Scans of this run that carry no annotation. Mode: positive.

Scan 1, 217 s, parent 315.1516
#1 105.034 (31.6)
#2 115.055 (7.0)
#3 121.098 (6.7)
#4 124.088 (6.7)
#5 133.062 (10.6)
#6 149.058 (100.0)
#7 150.064 (18.8)
#8 209.114 (7.0)
#9 277.119 (10.1)
#10 313.158 (24.1)

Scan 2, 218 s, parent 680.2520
#1 335.177 (4.6)
#2 337.103 (47.8)
#3 337.206 (6.4)
#4 338.103 (11.2)
#5 365.134 (100.0)
#6 365.189 (4.4)
#7 366.134 (29.0)
#8 367.145 (12.8)
#9 373.289 (4.4)
#10 485.209 (4.9)

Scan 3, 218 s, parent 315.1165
#1 105.033 (31.3)
#2 143.074 (6.6)
#3 149.059 (100.0)
#4 150.061 (16.7)
#5 167.110 (7.5)
#6 204.053 (6.9)
#7 229.079 (7.2)
#8 281.171 (7.2)
#9 283.197 (7.2)
#10 313.165 (32.2)

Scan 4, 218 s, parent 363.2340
#1 105.033 (37.7)
#2 106.042 (37.7)
#3 152.060 (34.8)
#4 163.073 (100.0)
#5 164.077 (75.3)
#6 239.098 (42.0)
#7 268.977 (34.8)
#8 277.110 (42.0)
#9 345.225 (46.4)
#10 361.197 (75.3)

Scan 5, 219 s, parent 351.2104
#1 99.043 (5.2)
#2 201.062 (4.8)
#3 227.175 (5.0)
#4 239.135 (4.8)
#5 263.094 (5.0)
#6 332.206 (4.8)
#7 333.301 (6.0)
#8 349.163 (10.8)
#9 349.195 (17.9)
#10 351.212 (100.0)

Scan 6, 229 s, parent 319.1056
#1 105.032 (100.0)
#2 123.044 (22.3)
#3 177.092 (20.2)
#4 195.101 (46.6)
#5 204.967 (11.1)
#6 222.062 (28.0)
#7 223.039 (12.4)
#8 231.069 (15.2)
#9 253.010 (10.6)
#10 267.030 (39.3)

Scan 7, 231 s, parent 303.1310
#1 105.032 (46.9)
#2 206.084 (18.0)
#3 215.091 (100.0)
#4 216.094 (36.9)
#5 235.082 (26.5)
#6 237.080 (9.1)
#7 253.091 (33.9)
#8 255.088 (11.5)
#9 285.278 (14.7)
#10 303.130 (31.6)

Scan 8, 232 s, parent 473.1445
#1 160.991 (16.9)
#2 178.998 (16.0)
#3 197.010 (18.0)
#4 215.020 (14.0)
#5 261.110 (15.1)
#6 279.053 (16.9)
#7 297.063 (100.0)
#8 298.065 (12.9)
#9 309.149 (21.7)
#10 315.079 (17.4)

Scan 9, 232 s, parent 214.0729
#1 105.034 (63.0)
#2 121.098 (19.2)
#3 123.047 (22.1)
#4 150.063 (48.1)
#5 177.087 (20.2)
#6 178.092 (20.2)
#7 194.134 (12.5)
#8 195.101 (100.0)
#9 196.103 (34.1)
#10 212.085 (13.5)

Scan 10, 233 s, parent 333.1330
#1 105.032 (13.6)
#2 149.059 (100.0)
#3 150.065 (23.7)
#4 167.067 (9.6)
#5 197.011 (13.6)
#6 236.086 (52.0)
#7 245.089 (34.7)
#8 295.027 (10.2)
#9 315.121 (18.6)
#10 331.149 (9.9)

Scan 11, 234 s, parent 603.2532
#1 91.057 (10.7)
#2 285.151 (11.9)
#3 365.134 (100.0)
#4 366.135 (47.1)
#5 387.164 (12.3)
#6 407.243 (11.1)
#7 408.046 (11.1)
#8 430.265 (13.1)
#9 593.369 (11.1)
#10 595.133 (11.1)

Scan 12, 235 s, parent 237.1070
#1 105.032 (34.8)
#2 106.036 (19.4)
#3 123.080 (12.5)
#4 160.989 (14.2)
#5 163.075 (100.0)
#6 164.086 (10.9)
#7 197.010 (15.4)
#8 215.022 (17.4)
#9 223.078 (22.3)
#10 237.108 (70.5)

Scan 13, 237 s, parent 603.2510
#1 189.054 (3.5)
#2 235.136 (4.1)
#3 261.107 (22.9)
#4 262.110 (5.8)
#5 360.411 (3.6)
#6 363.172 (3.7)
#7 365.134 (100.0)
#8 366.136 (19.5)
#9 368.144 (5.3)
#10 600.037 (3.9)

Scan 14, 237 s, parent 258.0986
#1 105.033 (50.4)
#2 106.035 (4.8)
#3 163.074 (100.0)
#4 164.078 (21.4)
#5 215.019 (6.0)
#6 217.085 (4.8)
#7 239.127 (40.3)
#8 240.130 (20.6)
#9 245.092 (7.2)
#10 258.100 (39.0)

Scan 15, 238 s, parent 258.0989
#1 105.033 (32.5)
#2 106.037 (3.1)
#3 163.074 (100.0)
#4 164.077 (15.9)
#5 179.002 (4.9)
#6 197.009 (2.6)
#7 236.087 (3.1)
#8 239.126 (32.3)
#9 240.130 (10.0)
#10 258.100 (30.1)

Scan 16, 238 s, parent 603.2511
#1 159.112 (4.3)
#2 197.010 (3.4)
#3 261.106 (21.1)
#4 262.117 (7.4)
#5 365.134 (100.0)
#6 366.137 (30.7)
#7 378.713 (3.8)
#8 471.249 (3.3)
#9 569.330 (6.8)
#10 601.270 (3.4)

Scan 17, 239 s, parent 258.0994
#1 105.033 (33.5)
#2 163.074 (100.0)
#3 164.078 (8.2)
#4 178.998 (2.4)
#5 197.011 (3.1)
#6 217.082 (2.9)
#7 236.086 (6.1)
#8 239.126 (30.8)
#9 240.130 (9.3)
#10 258.100 (24.3)

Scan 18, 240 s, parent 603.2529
#1 153.069 (3.7)
#2 215.063 (5.7)
#3 261.107 (26.1)
#4 262.115 (5.5)
#5 281.079 (3.8)
#6 365.135 (100.0)
#7 366.139 (21.5)
#8 367.145 (18.6)
#9 433.218 (4.0)
#10 499.609 (3.7)

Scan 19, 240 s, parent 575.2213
#1 191.017 (5.9)
#2 197.009 (8.5)
#3 261.109 (61.0)
#4 262.112 (21.8)
#5 270.066 (5.9)
#6 337.103 (100.0)
#7 338.109 (29.9)
#8 339.112 (7.2)
#9 358.081 (8.7)
#10 407.165 (6.3)

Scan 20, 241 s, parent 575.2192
#1 261.108 (44.9)
#2 262.113 (11.5)
#3 305.143 (5.5)
#4 337.102 (100.0)
#5 338.108 (9.7)
#6 339.112 (5.7)
#7 339.207 (5.1)
#8 349.177 (4.6)
#9 358.076 (5.7)
#10 365.135 (5.5)

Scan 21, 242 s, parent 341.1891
#1 105.033 (68.9)
#2 113.056 (9.6)
#3 163.075 (99.7)
#4 224.066 (8.3)
#5 244.084 (14.1)
#6 304.189 (8.3)
#7 311.059 (11.9)
#8 313.098 (9.9)
#9 323.079 (16.0)
#10 341.192 (100.0)

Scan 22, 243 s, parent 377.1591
#1 160.988 (4.7)
#2 179.001 (6.7)
#3 197.011 (5.3)
#4 215.022 (4.3)
#5 258.100 (100.0)
#6 259.103 (6.9)
#7 277.072 (7.5)
#8 278.075 (4.3)
#9 279.107 (3.0)
#10 295.085 (9.1)

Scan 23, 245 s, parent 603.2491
#1 107.048 (7.3)
#2 218.059 (7.0)
#3 232.143 (7.3)
#4 261.108 (53.7)
#5 262.113 (10.8)
#6 365.135 (100.0)
#7 366.137 (67.5)
#8 367.139 (14.9)
#9 469.279 (7.0)
#10 586.334 (7.3)

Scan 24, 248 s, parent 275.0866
#1 105.033 (11.7)
#2 124.079 (8.0)
#3 125.055 (7.7)
#4 217.084 (16.4)
#5 220.987 (13.9)
#6 247.083 (7.4)
#7 257.245 (20.1)
#8 263.113 (7.4)
#9 272.270 (7.4)
#10 275.087 (100.0)

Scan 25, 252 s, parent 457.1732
#1 95.050 (7.6)
#2 124.076 (7.3)
#3 129.023 (8.1)
#4 139.114 (7.3)
#5 166.997 (7.3)
#6 217.083 (9.5)
#7 261.106 (24.6)
#8 278.167 (7.6)
#9 455.215 (8.1)
#10 457.174 (100.0)

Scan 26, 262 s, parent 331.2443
#1 105.032 (24.0)
#2 149.058 (100.0)
#3 150.064 (18.7)
#4 203.127 (15.0)
#5 236.086 (11.3)
#6 277.216 (17.7)
#7 293.210 (14.8)
#8 294.218 (12.1)
#9 295.227 (29.5)
#10 311.224 (13.7)

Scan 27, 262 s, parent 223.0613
#1 105.033 (31.4)
#2 105.070 (24.8)
#3 135.080 (38.1)
#4 176.982 (23.8)
#5 190.994 (37.1)
#6 202.083 (30.5)
#7 207.031 (100.0)
#8 208.000 (23.8)
#9 208.035 (59.0)
#10 223.062 (34.3)

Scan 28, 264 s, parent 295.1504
#1 96.054 (7.6)
#2 148.986 (7.6)
#3 153.126 (7.6)
#4 159.102 (7.6)
#5 221.230 (8.3)
#6 257.249 (13.1)
#7 269.107 (8.3)
#8 293.164 (8.9)
#9 293.205 (17.8)
#10 295.150 (100.0)

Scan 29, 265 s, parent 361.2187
#1 105.033 (47.3)
#2 131.082 (7.7)
#3 143.107 (20.9)
#4 155.105 (7.7)
#5 163.074 (100.0)
#6 164.075 (17.7)
#7 167.071 (7.7)
#8 221.088 (7.7)
#9 275.986 (8.0)
#10 359.149 (8.0)

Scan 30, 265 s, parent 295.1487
#1 99.081 (4.3)
#2 159.137 (4.3)
#3 184.074 (4.3)
#4 275.082 (4.4)
#5 275.208 (6.9)
#6 275.263 (6.6)
#7 277.214 (5.6)
#8 293.170 (6.2)
#9 293.208 (15.8)
#10 295.149 (100.0)

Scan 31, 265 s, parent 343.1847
#1 105.033 (27.9)
#2 153.086 (5.8)
#3 155.106 (8.6)
#4 163.074 (100.0)
#5 164.077 (12.6)
#6 165.085 (6.0)
#7 243.100 (9.8)
#8 275.151 (5.8)
#9 341.277 (6.7)
#10 343.185 (9.3)

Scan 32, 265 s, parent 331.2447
#1 105.034 (16.9)
#2 139.112 (6.4)
#3 149.059 (100.0)
#4 155.105 (8.2)
#5 171.097 (7.2)
#6 177.090 (10.4)
#7 277.212 (7.9)
#8 293.206 (10.9)
#9 295.221 (23.9)
#10 296.232 (7.2)

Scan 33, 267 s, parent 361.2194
#1 105.032 (52.3)
#2 143.105 (43.3)
#3 144.109 (15.7)
#4 163.075 (100.0)
#5 164.078 (12.9)
#6 215.126 (6.7)
#7 229.160 (6.4)
#8 271.149 (9.3)
#9 291.188 (10.1)
#10 314.211 (8.0)

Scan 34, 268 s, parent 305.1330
#1 173.060 (7.4)
#2 175.072 (8.5)
#3 178.071 (7.9)
#4 182.107 (7.1)
#5 183.096 (10.4)
#6 218.085 (8.7)
#7 289.332 (7.1)
#8 303.121 (7.4)
#9 303.152 (10.7)
#10 305.134 (100.0)

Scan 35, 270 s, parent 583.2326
#1 201.122 (11.0)
#2 261.105 (14.7)
#3 270.142 (11.4)
#4 298.686 (10.3)
#5 337.112 (10.7)
#6 338.106 (11.8)
#7 409.069 (15.1)
#8 419.206 (10.7)
#9 581.327 (16.2)
#10 583.235 (100.0)

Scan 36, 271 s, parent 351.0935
#1 91.055 (7.4)
#2 125.053 (7.6)
#3 125.097 (8.2)
#4 160.129 (7.1)
#5 177.090 (16.1)
#6 223.117 (7.1)
#7 275.138 (7.4)
#8 349.157 (25.9)
#9 349.200 (22.9)
#10 351.093 (100.0)

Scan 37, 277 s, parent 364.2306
#1 101.058 (17.8)
#2 129.091 (100.0)
#3 159.115 (17.1)
#4 163.075 (23.0)
#5 199.143 (17.1)
#6 201.108 (54.6)
#7 251.047 (46.0)
#8 265.133 (18.4)
#9 273.166 (32.9)
#10 316.160 (18.4)

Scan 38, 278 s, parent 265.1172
#1 141.021 (2.6)
#2 147.030 (2.4)
#3 159.032 (2.5)
#4 166.998 (2.7)
#5 185.012 (3.4)
#6 203.019 (2.8)
#7 221.032 (2.5)
#8 229.090 (10.9)
#9 257.068 (8.0)
#10 265.119 (100.0)

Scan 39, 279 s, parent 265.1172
#1 111.041 (3.5)
#2 129.023 (4.9)
#3 147.034 (7.8)
#4 185.009 (5.6)
#5 203.021 (3.9)
#6 221.034 (5.0)
#7 229.089 (13.4)
#8 247.130 (3.4)
#9 257.068 (10.2)
#10 265.119 (100.0)

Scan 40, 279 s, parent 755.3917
#1 229.090 (12.4)
#2 265.117 (100.0)
#3 266.114 (7.4)
#4 279.166 (9.6)
#5 510.263 (72.9)
#6 510.759 (34.8)
#7 511.262 (23.9)
#8 513.280 (7.4)
#9 711.941 (8.6)
#10 753.399 (7.9)

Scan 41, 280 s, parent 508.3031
#1 101.059 (4.2)
#2 111.043 (14.2)
#3 201.110 (13.3)
#4 273.169 (100.0)
#5 274.171 (6.7)
#6 401.216 (67.4)
#7 402.218 (13.9)
#8 473.273 (68.0)
#9 474.274 (14.0)
#10 491.284 (8.2)

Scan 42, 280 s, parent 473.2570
#1 111.044 (24.1)
#2 201.109 (42.2)
#3 255.154 (12.5)
#4 257.140 (12.5)
#5 261.108 (14.7)
#6 273.167 (28.8)
#7 297.068 (15.9)
#8 401.215 (100.0)
#9 402.217 (25.6)
#10 441.249 (13.7)

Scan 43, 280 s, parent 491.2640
#1 101.059 (11.7)
#2 111.043 (23.0)
#3 129.055 (12.5)
#4 201.110 (20.5)
#5 273.169 (100.0)
#6 274.172 (17.3)
#7 401.215 (95.3)
#8 402.220 (20.8)
#9 473.272 (63.9)
#10 474.279 (15.1)

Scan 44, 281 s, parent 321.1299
#1 105.033 (31.4)
#2 106.034 (13.8)
#3 123.042 (15.2)
#4 165.086 (22.6)
#5 177.089 (100.0)
#6 178.094 (15.9)
#7 199.096 (26.9)
#8 263.000 (14.5)
#9 263.994 (10.2)
#10 300.075 (14.1)

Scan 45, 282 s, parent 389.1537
#1 105.031 (8.0)
#2 149.058 (11.4)
#3 187.097 (5.3)
#4 251.046 (5.7)
#5 267.121 (7.8)
#6 275.158 (5.1)
#7 288.099 (5.3)
#8 291.158 (5.9)
#9 369.237 (5.7)
#10 389.156 (100.0)

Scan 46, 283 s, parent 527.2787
#1 146.105 (3.3)
#2 250.126 (4.0)
#3 261.109 (5.1)
#4 364.146 (3.3)
#5 463.161 (3.8)
#6 489.302 (4.0)
#7 493.321 (4.5)
#8 525.191 (4.9)
#9 525.290 (4.6)
#10 527.281 (100.0)

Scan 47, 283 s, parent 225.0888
#1 105.032 (100.0)
#2 127.111 (10.3)
#3 149.059 (9.9)
#4 156.033 (11.8)
#5 159.037 (9.2)
#6 191.138 (12.5)
#7 203.029 (9.2)
#8 209.148 (9.2)
#9 223.094 (13.2)
#10 225.087 (25.7)

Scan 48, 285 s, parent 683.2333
#1 185.011 (11.6)
#2 197.010 (12.1)
#3 215.019 (11.8)
#4 221.034 (12.3)
#5 257.066 (11.0)
#6 345.128 (35.9)
#7 361.100 (30.1)
#8 365.132 (26.4)
#9 379.105 (40.9)
#10 683.235 (100.0)

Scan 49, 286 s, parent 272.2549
#1 111.045 (6.2)
#2 155.110 (4.8)
#3 183.171 (5.1)
#4 212.132 (5.1)
#5 224.234 (7.0)
#6 236.234 (7.2)
#7 237.177 (6.0)
#8 254.246 (100.0)
#9 255.249 (15.4)
#10 272.256 (18.4)

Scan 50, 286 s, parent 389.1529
#1 99.079 (3.1)
#2 106.034 (3.4)
#3 149.022 (5.3)
#4 177.092 (7.0)
#5 251.043 (4.3)
#6 273.020 (4.6)
#7 274.041 (3.0)
#8 292.136 (3.4)
#9 387.172 (8.2)
#10 389.156 (100.0)

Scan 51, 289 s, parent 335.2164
#1 105.032 (13.2)
#2 137.086 (7.4)
#3 149.058 (15.6)
#4 150.060 (9.8)
#5 201.130 (7.4)
#6 204.022 (7.4)
#7 241.159 (7.7)
#8 333.161 (15.6)
#9 333.203 (9.8)
#10 335.218 (100.0)

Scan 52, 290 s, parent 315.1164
#1 105.032 (25.3)
#2 139.114 (9.5)
#3 149.059 (100.0)
#4 150.062 (11.6)
#5 177.087 (20.0)
#6 296.300 (9.8)
#7 313.154 (13.7)
#8 313.207 (10.2)
#9 313.328 (12.3)
#10 315.119 (64.6)

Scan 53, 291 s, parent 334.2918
#1 105.031 (21.6)
#2 127.080 (15.4)
#3 149.059 (100.0)
#4 150.063 (24.5)
#5 151.064 (17.8)
#6 207.066 (13.5)
#7 209.162 (14.9)
#8 270.280 (17.8)
#9 327.109 (13.5)
#10 332.313 (68.8)

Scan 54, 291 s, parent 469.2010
#1 105.069 (9.5)
#2 121.100 (7.0)
#3 144.108 (6.8)
#4 149.059 (11.4)
#5 177.087 (13.4)
#6 261.106 (10.2)
#7 261.134 (19.9)
#8 409.181 (9.2)
#9 452.272 (7.3)
#10 469.200 (100.0)

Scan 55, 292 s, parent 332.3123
#1 105.033 (30.3)
#2 135.117 (5.6)
#3 149.059 (100.0)
#4 150.060 (15.5)
#5 155.142 (6.5)
#6 174.991 (8.5)
#7 213.091 (7.2)
#8 237.193 (5.6)
#9 279.229 (11.9)
#10 332.314 (19.5)

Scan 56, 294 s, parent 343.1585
#1 103.075 (6.8)
#2 105.033 (40.3)
#3 109.100 (6.2)
#4 123.080 (10.0)
#5 163.074 (100.0)
#6 164.075 (15.1)
#7 263.197 (10.0)
#8 300.148 (6.5)
#9 307.173 (9.2)
#10 323.233 (6.8)

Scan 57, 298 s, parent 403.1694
#1 105.034 (7.1)
#2 163.075 (6.6)
#3 164.077 (4.9)
#4 183.101 (7.1)
#5 184.107 (4.2)
#6 201.111 (17.6)
#7 243.071 (4.9)
#8 329.160 (6.9)
#9 401.220 (6.2)
#10 403.172 (100.0)

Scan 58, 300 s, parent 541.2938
#1 225.155 (3.9)
#2 261.110 (4.9)
#3 303.119 (6.5)
#4 339.061 (3.8)
#5 365.217 (4.1)
#6 431.251 (4.2)
#7 498.495 (14.6)
#8 507.505 (6.1)
#9 539.329 (4.6)
#10 541.297 (100.0)

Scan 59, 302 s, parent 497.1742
#1 149.057 (3.8)
#2 183.040 (3.6)
#3 237.156 (4.1)
#4 261.107 (5.7)
#5 304.129 (3.8)
#6 350.147 (3.8)
#7 427.313 (3.9)
#8 481.258 (4.1)
#9 495.287 (5.0)
#10 497.177 (100.0)

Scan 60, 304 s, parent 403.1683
#1 105.032 (12.7)
#2 119.085 (5.1)
#3 129.048 (4.9)
#4 163.074 (6.0)
#5 195.105 (5.8)
#6 271.156 (5.6)
#7 314.151 (5.6)
#8 316.000 (6.2)
#9 401.217 (20.1)
#10 403.169 (100.0)

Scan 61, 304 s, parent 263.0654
#1 116.056 (4.6)
#2 121.105 (5.2)
#3 142.998 (4.4)
#4 148.039 (4.4)
#5 167.149 (4.2)
#6 223.088 (4.8)
#7 227.142 (4.8)
#8 247.248 (5.2)
#9 261.108 (100.0)
#10 263.066 (24.5)

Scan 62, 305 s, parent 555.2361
#1 120.083 (11.9)
#2 131.085 (18.9)
#3 145.098 (16.1)
#4 187.075 (11.9)
#5 318.142 (11.9)
#6 337.087 (14.0)
#7 342.169 (13.2)
#8 517.357 (13.6)
#9 553.215 (12.3)
#10 555.238 (100.0)

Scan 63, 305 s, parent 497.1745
#1 227.037 (7.6)
#2 227.169 (6.3)
#3 241.122 (6.3)
#4 259.092 (7.8)
#5 303.218 (7.6)
#6 303.291 (6.3)
#7 307.174 (7.3)
#8 427.327 (6.8)
#9 445.317 (7.8)
#10 497.176 (100.0)

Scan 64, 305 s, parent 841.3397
#1 145.064 (12.6)
#2 157.100 (11.4)
#3 182.101 (12.2)
#4 227.043 (11.0)
#5 301.093 (12.6)
#6 316.181 (11.8)
#7 361.176 (13.0)
#8 421.207 (17.7)
#9 525.310 (10.6)
#10 841.344 (100.0)

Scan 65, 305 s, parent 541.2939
#1 171.099 (7.9)
#2 350.970 (4.6)
#3 387.234 (4.6)
#4 480.486 (8.3)
#5 489.495 (4.7)
#6 498.489 (9.5)
#7 507.495 (13.4)
#8 509.382 (6.2)
#9 539.274 (7.7)
#10 541.297 (100.0)

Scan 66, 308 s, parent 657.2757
#1 221.029 (9.4)
#2 227.127 (10.3)
#3 257.068 (33.9)
#4 275.078 (37.3)
#5 282.277 (12.5)
#6 318.298 (32.5)
#7 385.111 (15.7)
#8 457.173 (21.7)
#9 655.285 (16.8)
#10 657.280 (100.0)

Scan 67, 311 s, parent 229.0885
#1 109.100 (10.2)
#2 141.020 (8.3)
#3 185.011 (15.4)
#4 197.018 (8.5)
#5 209.148 (12.1)
#6 210.153 (9.9)
#7 220.082 (12.7)
#8 221.083 (7.7)
#9 227.124 (11.0)
#10 229.089 (100.0)

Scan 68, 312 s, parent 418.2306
#1 101.059 (1.3)
#2 111.043 (3.3)
#3 201.111 (3.7)
#4 255.161 (1.2)
#5 273.163 (1.3)
#6 401.216 (100.0)
#7 402.219 (18.4)
#8 403.222 (3.9)

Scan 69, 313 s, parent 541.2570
#1 143.108 (10.3)
#2 248.914 (6.1)
#3 369.229 (7.7)
#4 405.676 (6.8)
#5 480.475 (8.6)
#6 498.492 (12.1)
#7 507.994 (9.8)
#8 514.502 (6.5)
#9 523.325 (9.1)
#10 541.260 (100.0)

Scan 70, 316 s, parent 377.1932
#1 105.033 (21.3)
#2 135.114 (10.6)
#3 157.123 (7.0)
#4 177.089 (41.8)
#5 178.096 (9.4)
#6 191.178 (6.5)
#7 192.185 (10.4)
#8 213.111 (7.6)
#9 255.159 (6.0)
#10 377.194 (100.0)

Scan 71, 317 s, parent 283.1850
#1 105.032 (8.3)
#2 123.113 (7.1)
#3 130.157 (7.1)
#4 143.103 (14.2)
#5 151.076 (7.1)
#6 181.121 (8.6)
#7 195.144 (7.4)
#8 264.266 (9.3)
#9 268.051 (8.0)
#10 283.186 (100.0)

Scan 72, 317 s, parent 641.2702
#1 105.072 (8.8)
#2 106.077 (9.1)
#3 125.059 (8.5)
#4 131.084 (12.9)
#5 133.102 (11.0)
#6 245.227 (8.8)
#7 625.306 (11.4)
#8 638.314 (8.8)
#9 639.324 (10.1)
#10 641.276 (100.0)

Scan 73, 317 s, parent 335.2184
#1 133.086 (7.6)
#2 135.117 (9.8)
#3 149.060 (14.6)
#4 151.066 (8.8)
#5 157.097 (7.9)
#6 218.083 (8.8)
#7 297.063 (8.2)
#8 333.173 (7.9)
#9 333.206 (9.4)
#10 335.218 (100.0)

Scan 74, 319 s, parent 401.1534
#1 106.075 (6.2)
#2 111.045 (9.0)
#3 123.115 (6.4)
#4 177.084 (6.4)
#5 201.111 (14.3)
#6 258.151 (6.2)
#7 273.166 (7.6)
#8 367.153 (7.9)
#9 398.225 (14.1)
#10 401.155 (100.0)

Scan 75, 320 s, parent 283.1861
#1 95.085 (14.8)
#2 105.034 (11.6)
#3 119.085 (10.0)
#4 129.089 (8.1)
#5 153.128 (8.7)
#6 252.265 (8.4)
#7 255.256 (8.1)
#8 265.256 (10.6)
#9 266.283 (10.3)
#10 283.187 (100.0)

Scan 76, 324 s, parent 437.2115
#1 92.059 (5.3)
#2 105.033 (7.3)
#3 195.105 (5.7)
#4 239.258 (4.8)
#5 314.157 (7.4)
#6 399.082 (10.9)
#7 403.257 (4.8)
#8 419.238 (5.2)
#9 434.092 (4.8)
#10 437.213 (100.0)

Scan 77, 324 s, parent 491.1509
#1 105.030 (11.8)
#2 149.060 (26.5)
#3 285.064 (10.2)
#4 334.094 (100.0)
#5 335.100 (16.6)
#6 371.081 (12.8)
#7 475.110 (8.0)
#8 476.108 (13.6)
#9 489.214 (13.1)
#10 489.284 (9.1)

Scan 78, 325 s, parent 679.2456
#1 223.100 (4.4)
#2 229.112 (4.8)
#3 335.220 (5.5)
#4 337.103 (69.6)
#5 338.110 (6.1)
#6 365.134 (100.0)
#7 366.137 (19.2)
#8 369.259 (4.4)
#9 524.691 (4.7)
#10 677.429 (6.1)

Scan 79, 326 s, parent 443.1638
#1 91.049 (12.3)
#2 149.100 (7.8)
#3 161.132 (8.4)
#4 246.917 (8.4)
#5 285.278 (10.7)
#6 302.177 (8.4)
#7 373.227 (15.6)
#8 400.201 (8.1)
#9 434.278 (8.8)
#10 443.166 (100.0)

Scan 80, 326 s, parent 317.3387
#1 95.085 (6.7)
#2 105.033 (32.3)
#3 106.036 (7.1)
#4 107.085 (6.1)
#5 149.058 (100.0)
#6 150.060 (12.5)
#7 163.150 (7.1)
#8 245.223 (7.1)
#9 263.234 (5.9)
#10 281.251 (6.4)

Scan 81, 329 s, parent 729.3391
#1 109.100 (3.4)
#2 141.069 (3.4)
#3 243.902 (3.4)
#4 261.124 (3.6)
#5 365.050 (3.4)
#6 367.184 (3.5)
#7 439.166 (4.2)
#8 726.411 (3.9)
#9 727.313 (5.6)
#10 729.344 (100.0)

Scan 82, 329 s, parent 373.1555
#1 101.059 (10.8)
#2 183.100 (12.9)
#3 201.113 (14.9)
#4 213.027 (7.2)
#5 219.001 (8.3)
#6 273.037 (10.3)
#7 291.050 (12.7)
#8 344.090 (7.2)
#9 371.240 (48.9)
#10 373.159 (100.0)

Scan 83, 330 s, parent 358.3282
#1 101.057 (12.0)
#2 105.033 (48.4)
#3 111.041 (13.6)
#4 163.073 (100.0)
#5 164.076 (9.3)
#6 261.091 (10.4)
#7 273.168 (17.8)
#8 322.309 (34.3)
#9 340.319 (22.6)
#10 356.279 (12.0)

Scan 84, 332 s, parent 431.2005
#1 92.059 (2.1)
#2 111.044 (2.6)
#3 133.107 (2.3)
#4 145.105 (2.3)
#5 177.091 (5.0)
#6 225.114 (2.3)
#7 262.230 (2.1)
#8 346.137 (2.9)
#9 429.180 (2.9)
#10 431.203 (100.0)

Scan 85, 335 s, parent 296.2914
#1 121.100 (9.9)
#2 163.109 (9.5)
#3 177.088 (11.9)
#4 221.188 (9.7)
#5 257.247 (29.9)
#6 266.280 (9.9)
#7 276.210 (8.5)
#8 278.283 (13.4)
#9 294.213 (9.2)
#10 296.293 (100.0)

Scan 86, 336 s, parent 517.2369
#1 125.133 (5.9)
#2 163.075 (20.4)
#3 211.131 (6.1)
#4 221.141 (6.9)
#5 384.189 (8.6)
#6 403.225 (6.1)
#7 514.756 (8.1)
#8 515.297 (6.6)
#9 515.327 (7.9)
#10 517.237 (100.0)

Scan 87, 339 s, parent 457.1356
#1 105.033 (13.5)
#2 107.039 (5.6)
#3 123.075 (5.4)
#4 129.069 (5.4)
#5 177.089 (33.3)
#6 189.109 (5.4)
#7 209.118 (5.4)
#8 269.189 (5.4)
#9 316.202 (6.7)
#10 457.139 (100.0)

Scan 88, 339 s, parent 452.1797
#1 105.033 (17.5)
#2 149.132 (7.6)
#3 159.115 (6.8)
#4 167.107 (6.8)
#5 177.090 (100.0)
#6 178.091 (15.2)
#7 185.970 (6.5)
#8 189.040 (6.8)
#9 220.132 (6.5)
#10 249.149 (6.8)

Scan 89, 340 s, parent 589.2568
#1 105.031 (4.1)
#2 138.087 (3.9)
#3 149.058 (9.1)
#4 351.118 (8.9)
#5 365.139 (4.0)
#6 410.327 (9.7)
#7 411.335 (4.4)
#8 571.367 (4.1)
#9 572.382 (9.1)
#10 589.262 (100.0)

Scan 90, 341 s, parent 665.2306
#1 123.040 (8.8)
#2 177.067 (7.9)
#3 337.101 (48.8)
#4 339.233 (8.5)
#5 351.118 (100.0)
#6 352.121 (25.8)
#7 353.122 (8.2)
#8 365.135 (10.9)
#9 366.142 (11.2)
#10 395.877 (9.4)

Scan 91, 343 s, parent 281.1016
#1 105.033 (9.6)
#2 153.027 (4.2)
#3 177.092 (3.5)
#4 185.010 (8.3)
#5 221.030 (4.2)
#6 226.083 (13.0)
#7 257.069 (3.7)
#8 275.079 (6.7)
#9 279.228 (3.5)
#10 281.102 (100.0)

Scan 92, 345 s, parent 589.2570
#1 227.127 (6.3)
#2 265.172 (4.7)
#3 365.139 (4.9)
#4 375.089 (5.4)
#5 399.244 (8.7)
#6 536.322 (4.7)
#7 573.251 (4.3)
#8 586.459 (4.9)
#9 587.278 (14.8)
#10 589.260 (100.0)

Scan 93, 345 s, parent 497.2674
#1 121.098 (7.6)
#2 145.107 (7.6)
#3 150.117 (7.0)
#4 184.072 (9.5)
#5 261.107 (9.2)
#6 311.289 (8.4)
#7 313.215 (9.5)
#8 332.280 (9.2)
#9 495.293 (7.6)
#10 497.270 (100.0)

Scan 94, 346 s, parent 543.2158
#1 105.034 (6.1)
#2 177.091 (4.9)
#3 337.096 (2.2)
#4 451.989 (2.4)
#5 480.480 (2.6)
#6 498.493 (6.5)
#7 507.504 (3.6)
#8 508.000 (2.4)
#9 519.006 (2.8)
#10 543.219 (100.0)

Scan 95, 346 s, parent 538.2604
#1 105.031 (36.5)
#2 177.091 (100.0)
#3 178.092 (31.4)
#4 199.095 (60.2)
#5 327.138 (21.9)
#6 345.151 (24.5)
#7 399.196 (37.2)
#8 400.201 (25.5)
#9 507.498 (19.7)
#10 538.264 (22.6)

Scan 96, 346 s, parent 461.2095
#1 118.087 (7.5)
#2 177.106 (8.5)
#3 179.095 (9.2)
#4 181.081 (8.5)
#5 181.119 (7.5)
#6 233.119 (8.8)
#7 271.123 (8.8)
#8 409.308 (8.2)
#9 447.234 (7.8)
#10 461.213 (100.0)

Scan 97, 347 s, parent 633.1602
#1 105.033 (3.7)
#2 163.075 (3.0)
#3 307.093 (100.0)
#4 308.096 (18.8)
#5 309.099 (3.0)
#6 349.059 (47.0)
#7 350.062 (9.9)
#8 351.060 (2.3)
#9 367.072 (3.1)

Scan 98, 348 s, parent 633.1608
#1 153.030 (5.1)
#2 163.076 (5.7)
#3 293.190 (3.3)
#4 307.094 (100.0)
#5 308.097 (18.6)
#6 309.102 (3.6)
#7 328.075 (2.7)
#8 349.059 (66.7)
#9 350.062 (20.7)
#10 367.071 (6.7)

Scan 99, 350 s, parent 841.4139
#1 111.042 (2.9)
#2 201.109 (9.6)
#3 202.114 (3.7)
#4 273.165 (2.7)
#5 441.206 (3.1)
#6 495.262 (2.8)
#7 569.255 (3.8)
#8 623.295 (2.8)
#9 641.313 (4.9)
#10 841.419 (100.0)

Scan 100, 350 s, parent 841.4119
#1 183.096 (8.9)
#2 205.085 (6.5)
#3 255.157 (7.8)
#4 265.178 (7.8)
#5 423.194 (7.0)
#6 441.207 (15.6)
#7 641.321 (13.3)
#8 642.318 (10.7)
#9 695.353 (6.5)
#10 841.418 (100.0)

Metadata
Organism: Homo sapiens
Mass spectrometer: maXis
Preparation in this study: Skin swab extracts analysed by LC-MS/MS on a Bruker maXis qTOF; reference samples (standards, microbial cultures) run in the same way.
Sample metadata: material: skin swab
Project: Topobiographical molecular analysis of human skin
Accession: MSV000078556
